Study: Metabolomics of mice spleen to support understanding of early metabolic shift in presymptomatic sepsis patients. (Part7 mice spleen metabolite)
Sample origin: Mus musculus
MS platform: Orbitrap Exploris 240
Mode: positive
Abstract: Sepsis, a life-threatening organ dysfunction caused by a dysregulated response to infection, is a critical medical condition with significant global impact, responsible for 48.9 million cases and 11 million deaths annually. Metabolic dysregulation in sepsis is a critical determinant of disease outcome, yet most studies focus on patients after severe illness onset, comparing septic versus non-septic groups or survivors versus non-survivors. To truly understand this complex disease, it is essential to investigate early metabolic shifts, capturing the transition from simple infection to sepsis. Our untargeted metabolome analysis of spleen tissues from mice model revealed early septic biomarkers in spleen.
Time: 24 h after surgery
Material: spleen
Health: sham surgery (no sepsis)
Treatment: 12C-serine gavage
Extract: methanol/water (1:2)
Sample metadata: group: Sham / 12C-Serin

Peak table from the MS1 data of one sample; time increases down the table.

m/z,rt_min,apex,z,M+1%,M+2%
275.258,9.07,6.9e5,-,-,-
355.215,9.07,4.0e5,-,-,-
380.301,9.08,1.9e6,-,-,-
719.491,9.08,8.1e5,1,38,-
392.281,9.08,6.5e5,-,-,-
397.236,9.08,6.5e5,1,24,-
357.245,9.08,4.9e5,-,-,-
321.167,9.12,7.5e5,-,-,-
200.201,9.13,1.4e6,1,10,-
297.082,9.13,3.3e5,-,-,-
416.367,9.15,1.4e6,1,29,-
363.320,9.15,3.4e5,-,-,-
247.227,9.18,9.6e5,1,14,-
255.232,9.18,3.8e5,-,-,-
440.268,9.19,2.5e6,1,24,-
336.311,9.19,2.3e6,1,21,-
421.223,9.19,1.2e6,1,21,-
319.284,9.19,9.3e5,1,19,-
459.179,9.19,7.9e5,1,26,-
423.241,9.19,5.9e5,1,25,-
443.205,9.20,2.0e6,1,21,-
291.253,9.20,1.2e6,1,18,-
416.268,9.20,1.2e6,1,21,-
427.267,9.20,5.8e5,1,28,-
326.378,9.20,4.0e5,-,-,-
308.280,9.21,6.3e5,1,16,-
352.306,9.21,5.2e5,1,23,-
335.279,9.21,5.1e5,1,19,-
273.185,9.23,1.5e6,1,17,-
396.332,9.23,3.7e5,-,-,-
394.280,9.26,1.2e6,1,21,-
571.418,9.27,2.9e6,1,29,7
183.174,9.27,2.2e6,1,13,-
313.178,9.27,2.2e6,1,22,10
359.243,9.27,1.9e6,1,26,-
292.248,9.27,1.6e6,1,15,-
468.308,9.27,8.2e5,-,-,-
579.404,9.27,6.1e5,-,-,-
318.244,9.27,5.0e5,-,-,-
109.101,9.27,4.6e5,-,-,-
574.449,9.27,4.5e5,-,-,-
415.210,9.27,4.1e5,-,-,-
95.085,9.27,4.0e5,-,-,-
323.200,9.27,4.0e5,-,-,-
301.218,9.27,3.9e5,-,-,-
372.347,9.27,3.7e5,-,-,-
201.185,9.27,3.6e5,-,-,-
465.249,9.28,1.1e6,1,22,-
487.231,9.28,1.0e6,1,27,-
363.311,9.28,7.2e5,1,25,-
310.238,9.28,4.2e5,-,-,-
385.292,9.28,3.5e5,-,-,-
268.227,9.29,1.1e6,1,19,-
191.179,9.29,9.2e5,-,-,-
503.205,9.29,4.5e5,-,-,-
233.190,9.29,3.3e5,-,-,-
373.306,9.31,6.8e5,1,20,-
387.274,9.36,5.5e5,1,24,-
429.319,9.36,5.4e5,1,25,-
531.257,9.36,4.6e5,1,31,-
247.227,9.38,5.3e5,-,-,-
542.324,9.38,4.8e5,1,29,-
427.267,9.42,2.8e6,1,23,4
422.311,9.42,1.9e6,1,23,-
548.346,9.42,1.6e6,1,30,-
405.285,9.42,6.8e5,1,22,14
271.190,9.42,4.0e5,-,-,-
376.342,9.43,1.3e6,1,27,-
341.305,9.43,1.3e6,1,22,-
397.271,9.43,7.1e5,1,27,-
697.432,9.44,4.1e5,2,98,-
344.226,9.44,3.2e5,-,-,-
371.327,9.46,1.0e6,1,22,-
675.419,9.47,6.7e5,2,84,-
653.406,9.48,1.0e6,2,74,-
512.416,9.49,2.7e6,1,25,5
592.373,9.49,1.4e6,1,28,-
631.393,9.49,1.2e6,2,76,-
609.380,9.51,1.6e6,2,68,-
587.366,9.52,1.8e6,2,70,-
258.243,9.53,9.5e5,1,18,-
565.353,9.54,2.5e6,2,59,-
403.233,9.54,2.3e6,1,25,-
556.442,9.54,1.3e6,1,31,-
107.070,9.54,1.1e6,-,-,-
636.399,9.54,9.5e5,1,38,-
572.437,9.54,2.9e5,-,-,-
247.227,9.55,2.9e6,1,16,-
543.340,9.55,2.3e6,2,61,-
425.215,9.55,1.0e6,1,24,-
329.160,9.55,8.6e5,1,21,-
484.384,9.56,3.2e5,-,-,-
521.327,9.58,2.3e6,2,71,-
308.280,9.58,5.7e5,-,-,-
440.358,9.58,4.8e5,-,-,-
494.324,9.59,2.7e6,1,31,-
499.314,9.59,2.3e6,2,60,-
291.253,9.59,1.2e6,1,15,-
680.425,9.59,7.1e5,1,45,11
396.332,9.59,5.5e5,-,-,-
600.468,9.59,5.5e5,1,34,-
335.279,9.59,4.5e5,-,-,-
352.306,9.59,4.0e5,-,-,-
433.274,9.59,3.6e5,1,27,-
477.301,9.60,1.7e6,2,56,-
284.331,9.60,6.3e5,1,20,-
330.337,9.61,6.1e5,-,-,-
936.568,9.61,5.1e5,1,52,19
325.199,9.62,2.2e6,1,15,-
285.206,9.62,1.4e6,1,17,-
455.288,9.62,1.0e6,2,60,-
892.542,9.62,8.1e5,1,48,15
724.451,9.62,4.2e5,1,42,-
848.515,9.64,1.0e6,1,59,17
804.489,9.65,1.4e6,1,46,15
427.267,9.66,2.7e6,1,24,-
422.311,9.66,1.2e6,1,23,-
405.285,9.66,8.4e5,1,22,-
760.463,9.67,1.4e6,1,45,12
375.290,9.67,4.9e5,2,46,-
309.204,9.68,2.1e6,1,18,-
217.143,9.68,1.6e6,1,13,-
203.128,9.68,1.5e6,1,10,-
716.437,9.68,1.1e6,1,50,14
185.117,9.68,1.0e6,1,12,-
231.159,9.68,7.7e5,-,-,-
672.411,9.70,1.1e6,1,40,10
318.264,9.70,6.2e5,1,19,-
397.304,9.70,4.2e5,2,46,-
628.384,9.72,7.5e5,1,44,-
584.358,9.73,4.9e5,-,-,-
540.332,9.74,4.0e5,-,-,-
372.347,9.74,3.7e5,-,-,-
444.362,9.75,3.0e5,-,-,-
97.076,9.76,1.3e6,-,-,-
494.324,9.89,3.3e5,1,29,-
343.332,9.90,7.0e5,1,20,-
285.242,9.95,3.1e5,-,-,-
568.340,9.97,2.5e6,1,33,6
463.131,9.99,1.0e6,1,43,27
480.157,9.99,3.2e5,-,-,-
566.322,10.03,8.8e5,1,31,-
402.358,10.04,1.9e6,1,27,-
542.322,10.04,4.0e5,-,-,-
353.230,10.05,3.7e5,1,27,-
294.240,10.05,3.6e5,-,-,-
272.258,10.06,1.4e6,1,18,-
228.232,10.16,9.7e5,1,15,-
313.274,10.17,4.4e5,-,-,-
299.258,10.20,7.8e5,1,18,-
261.242,10.26,5.6e5,1,18,-
568.340,10.27,3.4e5,1,34,-
363.172,10.28,7.7e5,1,22,-
385.154,10.28,4.1e5,1,25,-
283.263,10.30,3.9e5,1,23,-
544.340,10.34,1.3e6,1,32,6
520.340,10.40,7.7e5,1,25,-
570.356,10.40,4.6e5,1,30,-
364.342,10.46,5.4e5,1,26,-
471.236,10.46,4.8e5,1,22,-
444.299,10.46,3.8e5,-,-,-
371.101,10.46,3.5e5,1,33,-
449.254,10.46,3.1e5,-,-,-
228.232,10.52,4.0e5,1,22,-
688.521,10.53,3.0e5,1,40,-
644.494,10.56,3.8e5,-,-,-
600.468,10.59,5.1e5,1,32,-
488.325,10.60,8.4e5,1,23,-
408.368,10.60,6.7e5,1,24,-
379.238,10.60,4.9e5,1,23,-
515.262,10.60,3.4e5,1,20,-
556.442,10.61,5.9e5,1,32,-
546.355,10.62,4.4e5,1,32,-
194.115,10.64,6.7e5,-,-,-
155.107,10.64,5.8e5,-,-,-
188.128,10.64,3.0e5,-,-,-
325.235,10.65,1.8e6,1,19,-
172.133,10.65,8.9e5,1,9,-
303.253,10.65,8.1e5,1,14,-
285.242,10.65,6.7e5,1,18,-
452.395,10.72,8.2e5,1,22,-
532.351,10.72,7.6e5,1,29,-
368.425,10.72,3.3e5,1,31,-
683.424,10.77,4.6e5,2,70,-
661.411,10.79,5.6e5,2,64,-
639.398,10.83,5.8e5,2,76,-
512.416,10.84,5.7e5,1,31,-
576.378,10.84,3.3e5,1,33,-
617.385,10.85,8.0e5,2,73,-
496.421,10.85,7.1e5,1,36,-
468.390,10.86,5.8e5,1,27,-
336.326,10.86,3.6e5,1,21,-
595.372,10.88,8.3e5,2,84,-
424.363,10.88,3.5e5,-,-,-
573.358,10.91,9.8e5,2,65,-
551.345,10.95,9.4e5,2,67,-
540.447,10.95,4.3e5,1,30,-
678.338,10.96,4.9e5,-,-,-
399.359,10.96,4.4e5,1,23,-
529.332,10.99,7.9e5,2,65,-
